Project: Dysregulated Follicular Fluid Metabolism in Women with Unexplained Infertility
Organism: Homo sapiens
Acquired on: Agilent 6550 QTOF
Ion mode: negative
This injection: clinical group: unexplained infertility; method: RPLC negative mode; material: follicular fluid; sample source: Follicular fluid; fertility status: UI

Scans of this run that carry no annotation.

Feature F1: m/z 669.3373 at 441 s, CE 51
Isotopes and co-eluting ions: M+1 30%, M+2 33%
1. peak 112.9059 961
2. peak 112.9761 999
3. peak 154.9870 719
4. peak 170.9442 715
5. peak 210.0860 574
6. peak 212.9881 587
7. peak 214.9655 512
8. peak 240.9842 606
9. peak 291.1584 520
10. peak 303.0941 571
11. peak 314.9524 601
12. peak 337.0418 527
13. peak 339.2248 531
14. peak 430.9718 602

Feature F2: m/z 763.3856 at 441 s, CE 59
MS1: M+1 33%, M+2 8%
1. peak 104.9932 745
2. peak 131.0436 484
3. peak 134.0783 324
4. peak 145.0049 999
5. peak 168.9111 519
6. peak 176.9798 440
7. peak 187.0873 357
8. peak 224.9900 558
9. peak 239.1061 483
10. peak 256.9630 331
11. peak 385.9983 482
12. peak 389.9835 367
13. peak 420.9898 363
14. peak 559.0466 359

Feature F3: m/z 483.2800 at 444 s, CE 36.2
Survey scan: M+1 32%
1. peak 101.0504 200
2. peak 116.9940 206
3. peak 120.0104 217
4. peak 155.1346 172
5. peak 232.9772 196
6. peak 290.9843 229
7. peak 302.9667 296
8. peak 318.9753 177
9. peak 322.9706 222
10. peak 331.2244 437
11. peak 399.2809 193
12. peak 427.1956 228
13. peak 448.2197 341
14. peak 448.2981 999

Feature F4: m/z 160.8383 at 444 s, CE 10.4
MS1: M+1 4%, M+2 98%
1. peak 116.9214 150
2. peak 118.0237 154
3. peak 119.0095 170
4. peak 143.8538 105
5. peak 160.8382 999

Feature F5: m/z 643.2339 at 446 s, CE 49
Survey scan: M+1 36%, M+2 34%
1. peak 113.0231 880
2. peak 127.0838 934
3. peak 181.0089 698
4. peak 211.0462 722
5. peak 242.0220 578
6. peak 274.8765 819
7. peak 292.0165 877
8. peak 300.9660 473
9. peak 319.0499 574
10. peak 328.9792 494
11. peak 378.9632 822
12. peak 381.9525 999
13. peak 410.9839 862
14. peak 428.2293 465

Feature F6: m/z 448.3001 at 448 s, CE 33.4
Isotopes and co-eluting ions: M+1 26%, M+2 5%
1. peak 170.9806 31
2. peak 199.0118 31
3. peak 278.9814 37
4. peak 287.0500 34
5. peak 302.9689 29
6. peak 315.9540 27
7. peak 330.2069 32
8. peak 331.2211 46
9. peak 386.2922 117
10. peak 387.3072 46
11. peak 389.2419 43
12. peak 402.2986 48
13. peak 404.3108 100
14. peak 448.3002 999

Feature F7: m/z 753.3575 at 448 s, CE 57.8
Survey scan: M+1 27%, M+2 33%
1. peak 146.8605 933
2. peak 160.8146 543
3. peak 162.8337 694
4. peak 188.9830 999
5. peak 294.9712 508
6. peak 311.0034 422
7. peak 328.0766 785
8. peak 342.9219 637
9. peak 399.2043 757
10. peak 424.9569 772
11. peak 498.9945 361
12. peak 514.9811 436
13. peak 544.9818 491
14. peak 662.9853 507

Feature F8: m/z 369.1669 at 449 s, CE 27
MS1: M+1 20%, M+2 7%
1. peak 166.9836 46
2. peak 207.0040 45
3. peak 209.9853 36
4. peak 221.0152 44
5. peak 245.9819 41
6. peak 278.9800 65
7. peak 282.9805 62
8. peak 288.9765 41
9. peak 290.9592 52
10. peak 310.1288 36
11. peak 328.9749 45
12. peak 332.9402 53
13. peak 348.9862 54
14. peak 369.1661 999

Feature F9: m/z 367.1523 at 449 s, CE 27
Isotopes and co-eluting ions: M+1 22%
1. peak 154.9777 81
2. peak 179.8301 80
3. peak 191.0325 105
4. peak 198.9970 128
5. peak 244.9778 85
6. peak 262.9821 82
7. peak 264.9476 104
8. peak 280.9903 165
9. peak 304.9539 82
10. peak 306.9774 104
11. peak 328.9738 152
12. peak 330.9792 96
13. peak 348.9581 79
14. peak 367.1514 999

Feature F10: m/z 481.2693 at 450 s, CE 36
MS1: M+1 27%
1. peak 111.0038 106
2. peak 113.0217 346
3. peak 115.0693 164
4. peak 116.0084 142
5. peak 162.8110 92
6. peak 221.9906 98
7. peak 238.9860 95
8. peak 300.9877 87
9. peak 318.9728 118
10. peak 331.2155 194
11. peak 356.9710 92
12. peak 399.2779 263
13. peak 448.2994 999
14. peak 449.3024 144

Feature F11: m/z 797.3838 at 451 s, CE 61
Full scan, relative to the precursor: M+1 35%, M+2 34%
1. peak 107.0088 258
2. peak 198.9773 243
3. peak 230.9652 999
4. peak 263.0854 504
5. peak 293.0212 413
6. peak 305.1911 349
7. peak 320.0155 439
8. peak 322.1609 241
9. peak 340.8359 260
10. peak 441.9884 245
11. peak 451.0225 298
12. peak 452.9854 477
13. peak 543.1970 435
14. peak 550.1624 801

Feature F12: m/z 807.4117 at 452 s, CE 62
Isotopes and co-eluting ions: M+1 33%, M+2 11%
1. peak 127.0005 426
2. peak 134.9266 884
3. peak 158.9290 999
4. peak 178.9854 582
5. peak 186.9542 548
6. peak 252.9440 747
7. peak 268.7967 526
8. peak 270.9875 909
9. peak 286.0244 721
10. peak 294.9616 458
11. peak 328.1123 616
12. peak 399.1024 619
13. peak 517.9741 449
14. peak 753.2814 648

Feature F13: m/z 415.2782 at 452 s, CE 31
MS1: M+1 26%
1. peak 115.0728 465
2. peak 116.0768 85
3. peak 204.9874 73
4. peak 252.9840 72
5. peak 258.1701 70
6. peak 266.9825 82
7. peak 290.9754 103
8. peak 328.9861 73
9. peak 331.2213 999
10. peak 332.1626 90
11. peak 332.2231 285
12. peak 376.9772 104
13. peak 378.9709 177
14. peak 415.2811 278

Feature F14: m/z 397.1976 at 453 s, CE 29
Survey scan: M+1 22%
1. peak 112.0890 141
2. peak 139.1082 67
3. peak 171.0948 104
4. peak 210.9813 100
5. peak 254.9791 79
6. peak 290.9825 185
7. peak 317.0007 84
8. peak 318.9790 112
9. peak 323.8030 69
10. peak 340.9769 170
11. peak 356.9749 67
12. peak 358.9731 90
13. peak 378.9742 166
14. peak 397.1985 999

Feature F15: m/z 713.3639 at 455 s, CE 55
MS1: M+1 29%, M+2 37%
1. peak 112.9569 825
2. peak 112.9827 616
3. peak 146.8561 856
4. peak 169.0240 673
5. peak 170.9728 522
6. peak 180.9988 282
7. peak 216.0758 305
8. peak 234.9976 281
9. peak 239.9927 298
10. peak 290.0427 353
11. peak 357.9642 275
12. peak 360.9665 571
13. peak 372.9691 316
14. peak 580.0236 999

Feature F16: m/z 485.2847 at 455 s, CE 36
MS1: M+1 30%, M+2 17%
1. peak 154.9872 348
2. peak 228.9864 282
3. peak 248.9788 277
4. peak 252.9892 327
5. peak 276.9871 280
6. peak 302.9822 570
7. peak 310.9833 330
8. peak 314.9828 270
9. peak 322.9777 559
10. peak 340.9788 429
11. peak 342.9864 423
12. peak 400.2835 278
13. peak 448.3011 939
14. peak 449.3056 999

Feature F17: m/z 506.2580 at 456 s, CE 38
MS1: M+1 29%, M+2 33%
1. peak 146.9816 56
2. peak 154.0967 56
3. peak 192.9860 56
4. peak 213.9398 77
5. peak 281.2368 65
6. peak 291.9363 59
7. peak 322.9881 82
8. peak 352.9783 57
9. peak 386.2995 155
10. peak 387.3000 59
11. peak 448.3000 999
12. peak 449.3044 261
13. peak 450.3031 53
14. peak 506.2578 138

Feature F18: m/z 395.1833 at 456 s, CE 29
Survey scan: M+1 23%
1. peak 252.9755 108
2. peak 268.9762 136
3. peak 272.9916 88
4. peak 290.9826 119
5. peak 293.0221 125
6. peak 314.0076 98
7. peak 314.9820 135
8. peak 316.9893 134
9. peak 318.9679 104
10. peak 328.9758 174
11. peak 354.9536 104
12. peak 356.9731 201
13. peak 376.9686 93
14. peak 395.1825 999

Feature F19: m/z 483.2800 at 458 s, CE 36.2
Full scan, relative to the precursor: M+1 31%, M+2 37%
1. peak 115.0702 131
2. peak 169.0014 97
3. peak 222.9937 114
4. peak 272.9892 106
5. peak 318.9765 108
6. peak 322.9495 110
7. peak 331.2155 127
8. peak 332.2211 151
9. peak 399.2800 225
10. peak 400.2840 118
11. peak 448.2701 109
12. peak 448.3015 999
13. peak 449.2755 111
14. peak 449.3109 236

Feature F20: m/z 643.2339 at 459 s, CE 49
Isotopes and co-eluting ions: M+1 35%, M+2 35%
1. peak 110.8902 796
2. peak 162.8345 642
3. peak 174.9786 903
4. peak 176.9925 426
5. peak 203.0076 999
6. peak 245.0025 496
7. peak 285.0442 446
8. peak 306.0190 690
9. peak 310.9666 530
10. peak 326.9800 441
11. peak 390.0216 488
12. peak 392.9387 453
13. peak 404.9564 474
14. peak 488.0069 620

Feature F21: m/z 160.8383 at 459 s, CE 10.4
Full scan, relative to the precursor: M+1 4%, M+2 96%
1. peak 111.9635 115
2. peak 116.9186 176
3. peak 136.9897 155
4. peak 142.9869 144
5. peak 160.8347 999

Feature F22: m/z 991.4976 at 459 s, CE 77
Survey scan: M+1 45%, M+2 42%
1. peak 144.8541 776
2. peak 185.1115 360
3. peak 228.9870 999
4. peak 230.9778 549
5. peak 254.9806 404
6. peak 258.9714 372
7. peak 259.1682 358
8. peak 282.0237 389
9. peak 316.9759 361
10. peak 328.9787 675
11. peak 340.9774 615
12. peak 369.1324 692
13. peak 498.2922 470
14. peak 505.2787 420

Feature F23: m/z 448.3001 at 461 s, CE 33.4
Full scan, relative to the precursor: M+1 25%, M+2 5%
1. peak 113.0162 51
2. peak 181.1301 34
3. peak 205.8434 47
4. peak 225.1811 54
5. peak 256.9804 34
6. peak 267.0020 45
7. peak 290.9685 44
8. peak 294.9917 35
9. peak 302.9783 70
10. peak 330.2299 41
11. peak 384.2832 63
12. peak 386.3000 236
13. peak 387.3051 188
14. peak 448.2980 999

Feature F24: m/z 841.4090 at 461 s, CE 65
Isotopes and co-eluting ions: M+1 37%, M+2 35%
1. peak 141.0534 843
2. peak 153.0544 519
3. peak 170.9849 875
4. peak 230.9916 535
5. peak 242.9817 879
6. peak 263.7626 999
7. peak 268.7807 499
8. peak 320.0009 741
9. peak 320.7376 400
10. peak 366.9938 972
11. peak 395.1851 843
12. peak 427.2067 483
13. peak 486.9755 537
14. peak 489.0614 661

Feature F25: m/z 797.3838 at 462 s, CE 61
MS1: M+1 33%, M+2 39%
1. peak 112.9987 726
2. peak 131.0317 519
3. peak 157.0092 529
4. peak 173.9897 408
5. peak 175.0349 649
6. peak 203.0864 737
7. peak 228.9791 700
8. peak 230.9440 539
9. peak 241.0587 441
10. peak 292.9795 999
11. peak 351.1205 495
12. peak 427.0052 597
13. peak 429.9921 788
14. peak 443.0694 438

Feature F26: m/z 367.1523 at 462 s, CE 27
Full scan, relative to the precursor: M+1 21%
1. peak 178.9770 159
2. peak 197.9915 114
3. peak 216.9861 294
4. peak 252.9828 119
5. peak 278.9720 109
6. peak 282.9910 96
7. peak 298.9930 103
8. peak 308.9803 101
9. peak 316.9763 129
10. peak 328.9512 115
11. peak 328.9794 330
12. peak 329.9790 157
13. peak 330.0022 105
14. peak 367.1518 999

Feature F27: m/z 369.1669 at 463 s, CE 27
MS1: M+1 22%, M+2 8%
1. peak 125.0861 56
2. peak 154.9875 40
3. peak 170.8581 38
4. peak 186.1695 42
5. peak 216.9807 86
6. peak 263.1061 49
7. peak 266.9836 61
8. peak 284.9893 46
9. peak 304.9804 119
10. peak 328.9772 75
11. peak 329.9763 39
12. peak 339.1096 46
13. peak 354.1240 44
14. peak 369.1665 999

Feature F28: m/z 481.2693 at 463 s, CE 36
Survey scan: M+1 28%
1. peak 113.0195 180
2. peak 115.0628 134
3. peak 115.0736 352
4. peak 116.0073 129
5. peak 253.0044 111
6. peak 255.2263 241
7. peak 256.2302 318
8. peak 290.9802 117
9. peak 318.9796 138
10. peak 330.1857 114
11. peak 331.2207 193
12. peak 386.3059 113
13. peak 399.2875 325
14. peak 448.3001 999

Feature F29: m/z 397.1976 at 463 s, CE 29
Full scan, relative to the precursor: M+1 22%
1. peak 140.9085 66
2. peak 165.0369 60
3. peak 232.9804 68
4. peak 266.9790 79
5. peak 290.9796 86
6. peak 292.9776 91
7. peak 296.9854 74
8. peak 316.9888 100
9. peak 338.0145 76
10. peak 340.9719 127
11. peak 348.9765 83
12. peak 356.9760 62
13. peak 378.9732 178
14. peak 397.1979 999

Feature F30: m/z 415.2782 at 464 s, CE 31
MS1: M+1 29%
1. peak 115.0730 766
2. peak 238.9886 125
3. peak 290.9841 187
4. peak 297.1852 135
5. peak 301.2077 120
6. peak 308.9888 166
7. peak 331.2202 999
8. peak 332.2231 283
9. peak 354.9795 165
10. peak 356.9730 147
11. peak 358.9910 202
12. peak 376.9741 148
13. peak 378.9754 172
14. peak 415.2777 370

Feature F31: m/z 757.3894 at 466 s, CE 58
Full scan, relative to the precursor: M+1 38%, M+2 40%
1. peak 148.0011 623
2. peak 180.9882 999
3. peak 185.0128 900
4. peak 210.9900 407
5. peak 250.9971 637
6. peak 298.9638 494
7. peak 330.9775 586
8. peak 361.9712 796
9. peak 382.9817 543
10. peak 386.9361 603
11. peak 404.7112 551
12. peak 410.9673 617
13. peak 412.9730 445
14. peak 448.2990 776

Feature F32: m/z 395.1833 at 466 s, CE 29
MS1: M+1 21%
1. peak 234.0513 75
2. peak 260.9871 69
3. peak 264.9841 69
4. peak 268.9390 91
5. peak 286.9868 71
6. peak 290.9808 92
7. peak 294.9925 160
8. peak 310.9861 74
9. peak 314.9773 68
10. peak 328.9771 135
11. peak 356.9744 148
12. peak 356.9928 103
13. peak 378.9752 82
14. peak 395.1832 999

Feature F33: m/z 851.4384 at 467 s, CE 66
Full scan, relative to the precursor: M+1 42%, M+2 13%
1. peak 111.0043 594
2. peak 162.8345 999
3. peak 173.0035 697
4. peak 197.0350 972
5. peak 226.1886 736
6. peak 229.0115 854
7. peak 232.9486 539
8. peak 243.0253 515
9. peak 268.0076 671
10. peak 280.9475 514
11. peak 365.9820 932
12. peak 367.1349 753
13. peak 380.9944 511
14. peak 668.9642 528

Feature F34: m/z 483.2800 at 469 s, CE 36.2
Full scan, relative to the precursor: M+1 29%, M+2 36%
1. peak 112.9758 227
2. peak 115.0750 172
3. peak 124.0833 162
4. peak 261.9951 158
5. peak 292.9445 175
6. peak 302.9784 207
7. peak 316.9742 166
8. peak 332.9814 168
9. peak 338.9872 184
10. peak 340.9709 324
11. peak 342.9736 217
12. peak 375.0153 177
13. peak 448.2369 188
14. peak 448.2987 999

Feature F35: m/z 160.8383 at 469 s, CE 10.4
1. peak 118.0236 793
2. peak 160.8384 999

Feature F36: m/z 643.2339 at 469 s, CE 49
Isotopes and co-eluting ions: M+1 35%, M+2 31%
1. peak 119.0241 663
2. peak 122.9920 764
3. peak 180.9879 533
4. peak 190.9893 551
5. peak 202.9872 673
6. peak 218.9873 647
7. peak 315.0014 835
8. peak 362.9898 697
9. peak 376.9737 630
10. peak 400.9789 715
11. peak 414.9602 609
12. peak 424.9787 756
13. peak 447.1269 999
14. peak 452.9935 643

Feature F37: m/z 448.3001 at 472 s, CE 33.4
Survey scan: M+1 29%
1. peak 113.0211 133
2. peak 174.0641 65
3. peak 227.1974 430
4. peak 228.9854 101
5. peak 229.0010 73
6. peak 253.2140 82
7. peak 255.0029 69
8. peak 260.9884 101
9. peak 278.9843 94
10. peak 282.9737 71
11. peak 386.3052 157
12. peak 390.9730 94
13. peak 404.3132 160
14. peak 448.2986 999

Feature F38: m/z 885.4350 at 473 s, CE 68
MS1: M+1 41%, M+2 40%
1. peak 135.0427 904
2. peak 138.0300 399
3. peak 190.9844 814
4. peak 216.9925 233
5. peak 242.7907 302
6. peak 254.9538 729
7. peak 325.1176 473
8. peak 367.1011 772
9. peak 372.1692 999
10. peak 396.2450 985
11. peak 423.0210 509
12. peak 488.9682 284
13. peak 508.9637 758
14. peak 806.0966 415

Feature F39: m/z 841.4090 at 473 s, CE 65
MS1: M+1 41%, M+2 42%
1. peak 127.0218 623
2. peak 144.8709 544
3. peak 171.0809 751
4. peak 176.9830 999
5. peak 193.0096 906
6. peak 236.2509 612
7. peak 242.9758 636
8. peak 261.0319 619
9. peak 261.9048 624
10. peak 396.1894 639
11. peak 397.1609 579
12. peak 399.2115 582
13. peak 575.0322 874
14. peak 642.6572 607

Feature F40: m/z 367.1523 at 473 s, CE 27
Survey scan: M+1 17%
1. peak 159.1412 123
2. peak 255.1688 77
3. peak 258.9547 102
4. peak 264.9855 125
5. peak 300.9850 127
6. peak 302.9817 115
7. peak 304.9819 84
8. peak 308.9872 77
9. peak 327.9820 112
10. peak 328.9808 207
11. peak 329.9702 91
12. peak 346.9833 72
13. peak 348.9848 160
14. peak 367.1507 999

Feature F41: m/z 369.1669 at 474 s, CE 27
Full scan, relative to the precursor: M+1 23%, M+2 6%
1. peak 104.9876 69
2. peak 158.9838 62
3. peak 240.9762 55
4. peak 242.9709 43
5. peak 244.9786 47
6. peak 248.9943 70
7. peak 283.0060 69
8. peak 290.9802 84
9. peak 318.9677 60
10. peak 328.9406 43
11. peak 328.9798 127
12. peak 350.9843 44
13. peak 352.9764 83
14. peak 369.1674 999

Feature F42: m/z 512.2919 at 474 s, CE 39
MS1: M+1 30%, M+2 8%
1. peak 168.0388 31
2. peak 224.0650 57
3. peak 227.1971 999
4. peak 228.2002 114
5. peak 276.9815 23
6. peak 288.9804 23
7. peak 290.9990 31
8. peak 308.9877 23
9. peak 322.9853 21
10. peak 330.9825 27
11. peak 350.9821 23
12. peak 354.9778 30
13. peak 394.9612 21

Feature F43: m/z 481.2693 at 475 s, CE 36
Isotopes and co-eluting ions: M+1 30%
1. peak 113.0179 729
2. peak 115.0722 702
3. peak 160.8321 384
4. peak 216.9816 374
5. peak 255.2298 354
6. peak 256.2291 572
7. peak 290.9725 336
8. peak 300.0076 341
9. peak 314.9804 339
10. peak 329.2070 411
11. peak 331.2221 378
12. peak 340.9710 492
13. peak 397.2697 455
14. peak 448.2994 999

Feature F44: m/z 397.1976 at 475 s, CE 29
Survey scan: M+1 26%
1. peak 140.9851 92
2. peak 142.9875 74
3. peak 205.1357 78
4. peak 206.9798 103
5. peak 222.9915 77
6. peak 226.9872 92
7. peak 290.9786 229
8. peak 338.9785 78
9. peak 340.9695 97
10. peak 356.9702 100
11. peak 356.9838 106
12. peak 360.9724 144
13. peak 378.9762 269
14. peak 397.1964 999

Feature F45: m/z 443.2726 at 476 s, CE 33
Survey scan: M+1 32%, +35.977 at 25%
1. peak 115.0350 363
2. peak 126.0301 468
3. peak 127.0388 316
4. peak 144.0385 778
5. peak 314.9818 258
6. peak 318.9756 287
7. peak 340.9817 262
8. peak 364.9825 310
9. peak 369.2385 385
10. peak 381.2718 999
11. peak 382.2755 353
12. peak 397.2654 331
13. peak 425.2589 270
14. peak 443.2719 850

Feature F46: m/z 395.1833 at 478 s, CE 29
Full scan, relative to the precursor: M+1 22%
1. peak 112.9798 93
2. peak 231.0060 66
3. peak 246.9927 100
4. peak 284.1609 91
5. peak 288.9865 155
6. peak 290.9864 127
7. peak 298.2240 70
8. peak 306.9729 80
9. peak 317.9816 62
10. peak 318.9820 65
11. peak 356.9138 78
12. peak 356.9572 83
13. peak 376.9967 63
14. peak 395.1828 999

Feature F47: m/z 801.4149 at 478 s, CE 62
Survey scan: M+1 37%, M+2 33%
1. peak 124.9848 878
2. peak 146.8348 573
3. peak 162.9988 600
4. peak 163.8670 547
5. peak 170.9843 485
6. peak 177.0491 999
7. peak 240.9598 570
8. peak 251.1196 486
9. peak 284.9940 503
10. peak 312.9610 523
11. peak 364.0162 523
12. peak 378.9776 720
13. peak 462.9992 573
14. peak 520.9573 627

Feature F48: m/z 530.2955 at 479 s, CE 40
1. peak 152.9803 31
2. peak 152.9930 34
3. peak 168.0393 31
4. peak 224.0644 116
5. peak 253.2121 178
6. peak 254.2183 49
7. peak 254.2412 26
8. peak 255.2272 999
9. peak 256.2292 223
10. peak 298.9945 29
11. peak 302.9822 56
12. peak 308.9911 32
13. peak 340.9595 29
14. peak 392.9698 27

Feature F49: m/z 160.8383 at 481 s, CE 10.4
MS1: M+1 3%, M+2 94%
1. peak 118.0307 182
2. peak 118.9213 23
3. peak 120.9883 64
4. peak 135.0436 77
5. peak 160.8387 999

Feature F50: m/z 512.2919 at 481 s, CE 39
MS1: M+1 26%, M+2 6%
1. peak 168.0391 28
2. peak 205.0056 29
3. peak 224.0637 145
4. peak 227.1966 999
5. peak 228.1996 125
6. peak 229.2015 29
7. peak 239.1977 36
8. peak 242.0643 32
9. peak 259.8295 25
10. peak 296.9908 22
11. peak 302.9469 20
12. peak 330.9787 29
13. peak 352.9768 30
14. peak 395.9268 21

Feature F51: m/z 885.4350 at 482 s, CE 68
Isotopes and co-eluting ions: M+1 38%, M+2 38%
1. peak 125.0588 558
2. peak 138.0874 736
3. peak 187.9792 635
4. peak 217.0882 576
5. peak 220.8588 596
6. peak 326.9998 999
7. peak 361.0228 607
8. peak 392.2832 526
9. peak 396.1895 701
10. peak 404.0674 692
11. peak 440.9538 608
12. peak 443.2783 611
13. peak 446.9628 808
14. peak 791.0715 558

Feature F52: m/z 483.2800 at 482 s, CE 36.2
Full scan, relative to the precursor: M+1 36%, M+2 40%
1. peak 115.0706 740
2. peak 205.9761 518
3. peak 272.9925 630
4. peak 278.9956 410
5. peak 290.9802 574
6. peak 302.9804 534
7. peak 322.9865 449
8. peak 340.9765 999
9. peak 362.9854 539
10. peak 378.9650 391
11. peak 399.2798 412
12. peak 402.9749 616
13. peak 448.3041 683
14. peak 449.2445 425

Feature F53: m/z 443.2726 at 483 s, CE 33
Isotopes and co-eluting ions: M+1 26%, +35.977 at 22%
1. peak 115.0348 488
2. peak 126.0298 735
3. peak 127.0322 208
4. peak 132.9886 285
5. peak 144.0390 891
6. peak 318.9763 253
7. peak 327.2289 255
8. peak 357.2358 273
9. peak 364.9798 402
10. peak 369.2368 287
11. peak 381.2419 274
12. peak 381.2736 999
13. peak 382.2783 367
14. peak 443.2746 717

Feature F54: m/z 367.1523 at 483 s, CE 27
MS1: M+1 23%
1. peak 125.0021 204
2. peak 155.0129 152
3. peak 192.9844 146
4. peak 205.0867 156
5. peak 226.9892 312
6. peak 236.9904 149
7. peak 266.9831 188
8. peak 267.0035 145
9. peak 290.9596 252
10. peak 304.9799 229
11. peak 328.9246 195
12. peak 328.9812 437
13. peak 340.9750 289
14. peak 367.1492 999

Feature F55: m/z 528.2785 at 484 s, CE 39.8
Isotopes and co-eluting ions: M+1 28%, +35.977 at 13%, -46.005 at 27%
1. peak 152.9913 54
2. peak 168.0378 32
3. peak 224.0642 154
4. peak 242.0757 25
5. peak 253.2122 999
6. peak 254.2163 244
7. peak 255.2262 384
8. peak 256.2293 49

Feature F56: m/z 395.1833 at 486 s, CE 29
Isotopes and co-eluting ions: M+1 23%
1. peak 154.9920 90
2. peak 168.9070 67
3. peak 198.9971 158
4. peak 217.9734 75
5. peak 255.0024 91
6. peak 264.9675 69
7. peak 269.0359 63
8. peak 284.9880 69
9. peak 314.9823 62
10. peak 330.9781 69
11. peak 356.9533 70
12. peak 378.9285 88
13. peak 378.9713 107
14. peak 395.1833 999

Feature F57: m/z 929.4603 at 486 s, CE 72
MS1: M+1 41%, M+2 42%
1. peak 125.0164 487
2. peak 144.8544 570
3. peak 207.0239 513
4. peak 227.0354 534
5. peak 242.9765 357
6. peak 326.1293 568
7. peak 340.0219 999
8. peak 369.1674 586
9. peak 378.9842 355
10. peak 416.1114 489
11. peak 448.2959 395
12. peak 467.2094 837
13. peak 525.9691 326
14. peak 672.7663 679

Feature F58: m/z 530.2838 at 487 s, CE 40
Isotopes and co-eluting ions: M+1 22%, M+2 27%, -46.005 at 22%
1. peak 128.9317 45
2. peak 168.0395 130
3. peak 189.0075 44
4. peak 224.0642 194
5. peak 225.0660 43
6. peak 242.0759 47
7. peak 253.2118 999
8. peak 254.2142 252
9. peak 255.2274 962
10. peak 256.2305 179
11. peak 277.2139 65
12. peak 354.9714 40
13. peak 366.9914 41
14. peak 368.9645 51

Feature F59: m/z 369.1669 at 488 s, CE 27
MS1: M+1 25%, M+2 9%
1. peak 118.9897 65
2. peak 146.9868 74
3. peak 204.9906 97
4. peak 250.9872 82
5. peak 264.9790 83
6. peak 266.9618 74
7. peak 268.9833 101
8. peak 278.9624 87
9. peak 301.0132 64
10. peak 327.2251 78
11. peak 328.9730 117
12. peak 330.9857 66
13. peak 352.9781 84
14. peak 369.1660 999

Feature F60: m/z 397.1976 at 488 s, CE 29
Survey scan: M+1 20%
1. peak 190.9904 77
2. peak 290.9284 98
3. peak 290.9800 176
4. peak 296.9885 99
5. peak 300.9767 86
6. peak 318.9716 101
7. peak 318.9940 76
8. peak 338.9786 140
9. peak 338.9995 120
10. peak 340.9554 138
11. peak 340.9839 219
12. peak 356.9731 104
13. peak 378.9750 214
14. peak 397.1975 999

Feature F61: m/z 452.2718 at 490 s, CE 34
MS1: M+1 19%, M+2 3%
1. peak 152.9928 43
2. peak 168.0379 49
3. peak 172.0114 22
4. peak 224.0654 69
5. peak 225.0632 22
6. peak 227.1966 999
7. peak 228.1975 140
8. peak 242.0212 20
9. peak 392.9692 23
10. peak 395.1838 37

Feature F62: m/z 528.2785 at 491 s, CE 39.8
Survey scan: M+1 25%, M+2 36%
1. peak 168.0391 39
2. peak 224.0624 79
3. peak 253.2119 999
4. peak 254.2160 199
5. peak 255.2269 123

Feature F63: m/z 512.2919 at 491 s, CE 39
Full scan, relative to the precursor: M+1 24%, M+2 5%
1. peak 152.9907 34
2. peak 168.0371 27
3. peak 224.0669 26
4. peak 226.9901 21
5. peak 227.1969 999
6. peak 228.1996 169
7. peak 241.1951 41
8. peak 241.2115 39
9. peak 316.9705 21

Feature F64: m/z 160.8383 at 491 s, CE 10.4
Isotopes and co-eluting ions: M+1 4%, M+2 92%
1. peak 118.9137 172
2. peak 119.0119 198
3. peak 119.0283 420
4. peak 134.0245 52
5. peak 160.8364 999

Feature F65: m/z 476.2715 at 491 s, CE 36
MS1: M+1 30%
1. peak 140.0067 27
2. peak 152.9910 52
3. peak 168.0402 79
4. peak 196.0312 43
5. peak 224.0634 111
6. peak 253.2115 999
7. peak 254.2150 215
8. peak 255.2186 46
9. peak 279.2274 547
10. peak 280.2294 144
11. peak 376.9748 21
12. peak 443.2484 28
13. peak 443.2765 23

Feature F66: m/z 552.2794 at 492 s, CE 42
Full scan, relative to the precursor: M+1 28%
1. peak 152.9929 75
2. peak 168.0390 100
3. peak 224.0390 30
4. peak 224.0642 204
5. peak 277.2108 853
6. peak 278.2141 167
7. peak 279.2271 999
8. peak 280.2297 235
9. peak 281.2422 27
10. peak 292.9799 28
11. peak 316.9763 25
12. peak 340.9778 29
13. peak 342.9763 36
14. peak 390.9641 38

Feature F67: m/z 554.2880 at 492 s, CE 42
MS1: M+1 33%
1. peak 130.9880 22
2. peak 152.9918 34
3. peak 161.0193 21
4. peak 168.0384 55
5. peak 224.0651 143
6. peak 242.0723 44
7. peak 271.2213 74
8. peak 277.2099 159
9. peak 278.2130 68
10. peak 279.2276 999
11. peak 280.2304 258
12. peak 281.2400 61
13. peak 283.2480 28
14. peak 390.9703 25

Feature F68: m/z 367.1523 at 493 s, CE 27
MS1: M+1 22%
1. peak 250.9882 127
2. peak 252.9777 109
3. peak 276.9658 142
4. peak 288.9847 133
5. peak 290.9665 125
6. peak 300.9648 105
7. peak 304.9781 129
8. peak 306.9711 118
9. peak 308.9876 107
10. peak 326.9801 157
11. peak 328.9793 220
12. peak 346.9860 163
13. peak 348.9689 129
14. peak 367.1516 999

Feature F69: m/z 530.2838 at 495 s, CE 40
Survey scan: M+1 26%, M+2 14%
1. peak 134.9834 28
2. peak 152.9918 59
3. peak 168.0365 31
4. peak 224.0614 116
5. peak 225.0608 25
6. peak 232.9704 24
7. peak 253.2128 999
8. peak 254.2138 273
9. peak 255.2273 709
10. peak 256.2305 95
11. peak 279.2282 69
12. peak 302.9759 65
13. peak 397.9848 26
14. peak 402.9755 26

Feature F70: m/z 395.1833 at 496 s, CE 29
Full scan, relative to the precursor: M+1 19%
1. peak 130.9884 102
2. peak 220.9705 137
3. peak 283.0875 96
4. peak 288.9749 109
5. peak 290.9805 176
6. peak 314.9805 163
7. peak 315.9352 102
8. peak 315.9868 231
9. peak 328.9778 97
10. peak 353.1725 131
11. peak 356.9675 140
12. peak 378.9503 107
13. peak 378.9750 101
14. peak 395.1820 999

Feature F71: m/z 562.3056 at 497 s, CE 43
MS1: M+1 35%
1. peak 152.9911 59
2. peak 168.0385 65
3. peak 224.0625 95
4. peak 225.0686 23
5. peak 242.0737 25
6. peak 277.2113 251
7. peak 278.2145 68
8. peak 279.2274 999
9. peak 280.2293 145

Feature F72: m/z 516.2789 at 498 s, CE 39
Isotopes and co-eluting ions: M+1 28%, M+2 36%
1. peak 152.9869 31
2. peak 168.0380 39
3. peak 224.0648 66
4. peak 241.2119 999
5. peak 242.2162 151
6. peak 314.9779 24
7. peak 334.9831 21
8. peak 352.9752 27

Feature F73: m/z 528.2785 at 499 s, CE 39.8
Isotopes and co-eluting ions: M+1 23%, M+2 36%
1. peak 152.9904 45
2. peak 168.0398 34
3. peak 224.0640 82
4. peak 253.2121 999
5. peak 254.1803 23
6. peak 254.2152 194
7. peak 255.2279 177
8. peak 256.2290 35

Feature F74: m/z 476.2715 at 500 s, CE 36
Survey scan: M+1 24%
1. peak 140.0080 60
2. peak 152.9918 61
3. peak 168.0395 36
4. peak 196.0340 87
5. peak 214.0437 40
6. peak 224.0660 93
7. peak 253.2112 791
8. peak 254.2125 167
9. peak 255.2276 82
10. peak 279.2277 999
11. peak 280.2276 110
12. peak 336.9857 21

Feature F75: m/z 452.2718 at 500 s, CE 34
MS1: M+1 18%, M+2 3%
1. peak 140.0070 21
2. peak 152.9919 43
3. peak 192.9869 21
4. peak 196.0367 28
5. peak 224.0611 50
6. peak 225.0674 36
7. peak 227.1963 999
8. peak 228.1973 113
9. peak 255.2267 343
10. peak 256.2192 35
11. peak 284.9653 21
12. peak 291.2242 23
13. peak 321.2617 23
14. peak 394.9709 27

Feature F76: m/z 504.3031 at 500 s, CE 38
1. peak 152.9786 24
2. peak 152.9919 48
3. peak 168.0394 84
4. peak 224.0627 124
5. peak 227.1972 321
6. peak 228.1982 80
7. peak 278.2173 23
8. peak 279.2278 999
9. peak 280.2309 216
10. peak 281.2434 30
11. peak 378.9726 22

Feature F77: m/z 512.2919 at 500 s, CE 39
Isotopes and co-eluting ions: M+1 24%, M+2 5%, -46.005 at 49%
1. peak 152.9915 106
2. peak 168.0386 67
3. peak 224.0619 169
4. peak 227.1961 999
5. peak 228.2011 341
6. peak 241.1774 42
7. peak 241.2128 493
8. peak 242.0710 49
9. peak 248.9848 39
10. peak 255.1698 30
11. peak 308.9918 32
12. peak 338.9797 30
13. peak 390.9690 35
14. peak 402.9745 36

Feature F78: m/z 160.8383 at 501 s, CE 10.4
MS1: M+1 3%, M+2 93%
1. peak 101.9651 57
2. peak 119.0111 120
3. peak 124.8876 34
4. peak 140.9912 120
5. peak 143.8601 195
6. peak 160.8381 999

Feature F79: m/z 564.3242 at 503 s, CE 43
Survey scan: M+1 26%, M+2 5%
1. peak 152.9926 43
2. peak 224.0648 94
3. peak 279.2280 999
4. peak 280.1921 21
5. peak 280.2319 249
6. peak 281.2334 49

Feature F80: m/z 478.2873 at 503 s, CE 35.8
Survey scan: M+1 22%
1. peak 110.9857 40
2. peak 127.0372 31
3. peak 168.0401 67
4. peak 169.0425 37
5. peak 200.0252 40
6. peak 224.0633 169
7. peak 253.2119 999
8. peak 254.2149 248
9. peak 255.2270 424
10. peak 256.2326 81
11. peak 278.9840 38
12. peak 280.1895 34
13. peak 280.2230 30
14. peak 344.9819 30

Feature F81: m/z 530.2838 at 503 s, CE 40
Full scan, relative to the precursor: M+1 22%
1. peak 152.9934 42
2. peak 168.0403 41
3. peak 224.0661 46
4. peak 242.0749 27
5. peak 253.2126 431
6. peak 254.2170 89
7. peak 255.2282 999
8. peak 256.2311 156

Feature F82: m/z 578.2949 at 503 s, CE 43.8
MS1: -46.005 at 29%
1. peak 112.9824 67
2. peak 152.9906 175
3. peak 168.0388 214
4. peak 224.0644 262
5. peak 231.1774 57
6. peak 242.0728 109
7. peak 259.2311 103
8. peak 301.2142 67
9. peak 303.2266 999
10. peak 304.2293 309
11. peak 305.2451 66
12. peak 354.9799 58
13. peak 376.9768 56
14. peak 473.1678 57

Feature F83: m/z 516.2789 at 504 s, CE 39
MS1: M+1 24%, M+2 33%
1. peak 168.0374 53
2. peak 224.0647 57
3. peak 241.2124 999
4. peak 242.1871 26
5. peak 242.2154 146
6. peak 352.9698 22

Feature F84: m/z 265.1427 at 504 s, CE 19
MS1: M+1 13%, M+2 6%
1. peak 116.9931 60
2. peak 154.9911 53
3. peak 163.0139 32
4. peak 165.0013 46
5. peak 185.8705 32
6. peak 206.9844 36
7. peak 216.9830 77
8. peak 218.9722 36
9. peak 229.8817 44
10. peak 246.9930 56
11. peak 247.1626 33
12. peak 249.8302 42
13. peak 251.0768 33
14. peak 265.1427 999

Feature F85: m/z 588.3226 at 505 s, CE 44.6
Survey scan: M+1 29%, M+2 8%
1. peak 152.9920 201
2. peak 168.0367 144
3. peak 205.1932 132
4. peak 224.0639 425
5. peak 231.2056 95
6. peak 242.0724 148
7. peak 259.2191 94
8. peak 303.2273 999
9. peak 304.2260 235
10. peak 305.2380 90
11. peak 328.0458 65
12. peak 340.9971 61
13. peak 382.9691 79
14. peak 448.9756 61

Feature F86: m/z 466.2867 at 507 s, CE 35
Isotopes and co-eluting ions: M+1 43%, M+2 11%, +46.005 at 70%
1. peak 141.0698 27
2. peak 152.9923 36
3. peak 168.0391 50
4. peak 224.0646 81
5. peak 241.2126 999
6. peak 242.2155 148
7. peak 290.9815 44
8. peak 331.2222 344
9. peak 332.2233 57
10. peak 333.2314 27
11. peak 340.9458 40
12. peak 380.9925 33
13. peak 393.9637 31
14. peak 431.3098 47

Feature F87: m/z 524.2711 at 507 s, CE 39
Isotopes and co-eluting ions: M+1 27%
1. peak 107.0820 39
2. peak 130.9804 32
3. peak 140.0073 79
4. peak 143.0445 39
5. peak 152.9952 61
6. peak 168.0380 77
7. peak 196.0330 40
8. peak 214.0449 37
9. peak 224.0638 227
10. peak 241.2133 756
11. peak 242.0712 61
12. peak 242.2149 126
13. peak 253.2112 999
14. peak 303.2278 58

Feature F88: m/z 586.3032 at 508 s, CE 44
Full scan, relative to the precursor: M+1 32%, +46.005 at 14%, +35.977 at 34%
1. peak 152.9905 197
2. peak 153.9955 69
3. peak 168.0392 254
4. peak 203.1759 47
5. peak 205.1927 60
6. peak 224.0407 115
7. peak 224.0635 289
8. peak 225.0651 58
9. peak 231.2061 51
10. peak 242.0757 172
11. peak 259.2350 128
12. peak 301.2105 139
13. peak 303.2265 999
14. peak 304.2307 304

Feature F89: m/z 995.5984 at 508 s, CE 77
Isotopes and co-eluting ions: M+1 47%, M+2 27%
1. peak 140.0083 123
2. peak 196.0328 165
3. peak 214.0413 41
4. peak 224.0674 74
5. peak 227.1963 150
6. peak 241.2130 51
7. peak 253.2100 83
8. peak 255.2264 254
9. peak 256.2250 46
10. peak 279.1672 35
11. peak 279.2267 999
12. peak 280.2300 281
13. peak 281.2385 80
14. peak 303.2267 144

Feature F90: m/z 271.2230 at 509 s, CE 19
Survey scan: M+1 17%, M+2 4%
1. peak 166.9890 76
2. peak 204.9866 124
3. peak 215.0051 77
4. peak 223.2023 99
5. peak 224.2014 138
6. peak 225.0439 95
7. peak 225.2168 999
8. peak 226.1994 102
9. peak 226.2238 264
10. peak 226.9938 134
11. peak 232.9957 74
12. peak 246.9874 81
13. peak 254.9502 95
14. peak 271.2236 649

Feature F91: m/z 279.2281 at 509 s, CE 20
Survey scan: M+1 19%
1. peak 113.0160 65
2. peak 116.9891 66
3. peak 128.9717 85
4. peak 128.9836 72
5. peak 130.9879 76
6. peak 163.0167 60
7. peak 167.0244 75
8. peak 192.9866 87
9. peak 210.9811 102
10. peak 215.9666 75
11. peak 238.9878 92
12. peak 240.9753 141
13. peak 260.9854 123
14. peak 279.2257 999
